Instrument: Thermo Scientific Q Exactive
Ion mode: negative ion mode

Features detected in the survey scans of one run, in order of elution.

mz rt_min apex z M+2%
145.006 13.66 4.9e4 - -
308.084 13.66 4.0e4 - -
230.039 13.69 1.9e5 - -
319.027 13.69 7.7e4 - -
193.035 13.69 7.3e4 - -
331.145 13.69 6.3e4 - -
156.028 13.69 5.8e4 - -
313.113 13.69 5.1e4 - -
249.047 13.69 4.3e4 - -
272.108 13.71 4.2e5 - -
127.051 13.71 2.9e5 - -
227.065 13.71 1.6e5 - -
74.044 13.71 1.4e5 - -
287.086 13.71 7.6e4 - -
309.068 13.71 7.1e4 - -
167.044 13.71 6.4e4 - -
228.049 13.71 4.8e4 - -
102.056 13.74 4.2e5 - -
242.098 13.74 1.8e5 - -
168.028 13.74 1.4e5 - -
231.023 13.74 7.9e4 - -
173.056 13.74 7.1e4 - -
314.097 13.74 6.2e4 - -
184.025 13.74 4.1e4 - -
217.976 13.76 2.9e5 - -
77.015 13.76 2.3e5 - -
173.986 13.76 1.8e5 - -
122.024 13.76 8.4e4 - -
250.031 13.76 4.5e4 - -
272.086 13.78 7.9e4 - -
104.001 13.81 2.1e5 - -
462.114 13.81 1.3e5 - -
104.069 13.81 1.0e5 - -
273.070 13.81 5.4e4 - -
290.119 13.83 3.3e5 - -
191.068 13.83 4.0e4 - -
245.075 13.85 3.9e5 1 -
316.116 13.85 3.5e5 1 -
320.047 13.85 2.6e5 - -
203.960 13.85 2.5e5 - -
